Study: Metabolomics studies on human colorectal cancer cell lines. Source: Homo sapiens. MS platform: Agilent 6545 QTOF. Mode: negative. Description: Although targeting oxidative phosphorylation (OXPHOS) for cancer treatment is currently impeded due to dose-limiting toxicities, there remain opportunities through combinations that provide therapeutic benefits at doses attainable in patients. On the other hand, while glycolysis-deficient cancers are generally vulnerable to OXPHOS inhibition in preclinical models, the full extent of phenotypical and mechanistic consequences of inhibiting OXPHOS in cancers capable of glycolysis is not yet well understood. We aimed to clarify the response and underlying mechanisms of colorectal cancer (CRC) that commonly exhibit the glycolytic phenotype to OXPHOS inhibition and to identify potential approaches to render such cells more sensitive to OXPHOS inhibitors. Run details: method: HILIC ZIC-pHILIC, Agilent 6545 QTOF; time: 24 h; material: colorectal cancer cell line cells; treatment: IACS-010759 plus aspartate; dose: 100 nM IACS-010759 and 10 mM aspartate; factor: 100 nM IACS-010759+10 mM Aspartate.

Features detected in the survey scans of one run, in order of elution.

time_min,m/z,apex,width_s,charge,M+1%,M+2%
28.75,605.848,2.6e3,3,-,-,-
28.75,733.775,2.4e3,3,-,-,-
28.75,138.940,2.3e3,8,-,-,-
28.76,233.942,9.2e3,5,-,-,-
28.76,882.750,9.0e3,3,1,67,44
28.76,760.767,8.9e3,3,1,64,-
28.76,441.895,7.3e3,5,-,-,-
28.76,803.774,7.2e3,4,-,-,-
28.76,197.958,7.2e3,11,-,-,-
28.76,604.811,6.4e3,4,1,52,-
28.76,881.751,6.1e3,4,-,-,-
28.76,379.907,6.1e3,5,-,-,-
28.76,665.827,4.6e3,5,-,-,-
28.76,725.798,4.5e3,4,-,-,-
28.76,561.856,4.3e3,4,-,-,-
28.76,259.939,4.3e3,7,-,-,-
28.76,362.894,4.1e3,4,-,-,-
28.76,603.816,4.1e3,4,-,-,-
28.76,100.946,4.0e3,8,-,-,-
28.76,576.821,3.8e3,4,-,-,-
28.76,786.765,3.7e3,3,-,-,-
28.76,864.739,3.7e3,3,-,-,-
28.76,908.744,3.7e3,4,1,78,-
28.76,197.975,3.7e3,11,-,-,-
28.76,986.722,3.6e3,3,1,73,-
28.76,295.889,3.6e3,5,-,-,-
28.76,822.779,3.5e3,3,-,-,-
28.76,275.880,3.5e3,5,-,-,-
28.76,301.930,3.5e3,11,-,-,-
28.76,769.797,3.5e3,4,-,-,-
28.76,483.880,3.4e3,11,-,-,-
28.76,776.781,2.9e3,3,-,-,-
28.76,317.890,2.9e3,4,-,-,-
28.76,200.953,2.9e3,8,-,-,-
28.76,664.778,2.9e3,3,-,-,-
28.76,907.746,2.8e3,3,-,-,-
28.76,1064.698,2.7e3,3,-,-,-
28.76,880.755,2.7e3,3,-,-,-
28.76,742.762,2.6e3,3,-,-,-
28.76,498.844,2.6e3,3,-,-,-
28.76,708.784,2.2e3,4,-,-,-
28.77,302.927,7.8e3,9,-,-,-
28.77,100.934,7.3e3,5,-,-,-
28.77,178.911,6.8e3,5,-,-,-
28.77,132.924,6.5e3,5,-,-,-
28.77,115.934,6.5e3,5,-,-,-
28.77,210.900,4.7e3,5,-,-,-
28.77,987.008,3.8e3,6,-,-,-
28.78,411.111,5.9e3,7,-,-,-
28.78,251.030,5.7e3,27,-,-,-
28.78,241.964,5.0e3,12,-,-,-
28.78,251.049,3.4e3,24,-,-,-
28.79,242.979,5.4e3,27,-,-,-
28.79,541.474,3.7e3,18,-,-,-
28.79,109.942,3.3e3,20,-,-,-
28.79,241.982,2.5e3,5,-,-,-
28.81,1047.902,6.2e3,8,-,-,-
28.82,248.079,2.8e3,7,-,-,-
28.83,163.988,4.2e3,14,-,-,-
28.83,128.021,2.6e3,5,-,-,-
28.86,257.927,4.0e3,6,-,-,-
28.86,310.922,2.8e3,5,-,-,-
28.87,469.942,2.1e3,12,-,-,-
28.90,250.975,3.3e3,21,-,-,-
28.90,166.070,2.4e3,73,-,-,-
28.90,338.916,2.2e3,7,-,-,-
28.91,165.018,6.1e3,74,-,-,-
28.91,208.042,3.8e3,76,-,-,-
28.92,166.054,4.3e3,243,-,-,-
28.93,312.192,3.0e3,22,-,-,-
28.93,288.949,2.4e3,13,-,-,-
28.94,265.151,4.0e3,10,-,-,-
28.94,326.207,2.8e3,21,-,-,-
28.94,328.944,2.1e3,14,-,-,-
28.95,417.095,8.4e3,12,-,-,-
28.95,397.083,4.3e3,9,-,-,-
28.95,486.134,2.3e3,20,-,-,-
28.97,281.002,4.2e3,24,-,-,-
28.97,471.116,2.4e3,24,-,-,-
28.97,335.044,2.3e3,8,-,-,-
28.99,135.959,1.0e4,21,-,-,-
28.99,137.954,4.3e3,24,-,-,-
28.99,331.000,3.6e3,12,-,-,-
28.99,162.956,2.9e3,10,-,-,-
28.99,438.964,2.3e3,15,-,-,-
28.99,499.951,2.2e3,11,-,-,-
28.99,472.965,2.1e3,7,-,-,-
29.00,137.940,9.2e3,24,-,-,-
29.00,247.455,5.8e3,10,-,-,-
29.00,184.938,3.7e3,15,-,-,-
29.00,136.942,2.8e3,3,-,-,-
29.00,181.006,2.5e3,18,-,-,-
29.00,196.903,2.0e3,6,-,-,-
29.01,90.010,8.1e3,127,-,-,-
29.01,444.995,4.4e3,5,-,-,-
29.01,332.902,4.2e3,14,-,-,-
29.01,265.148,4.2e3,14,-,-,-
29.01,276.044,3.7e3,20,-,-,-
29.01,594.988,2.3e3,13,-,-,-
29.01,327.184,2.1e3,17,-,-,-
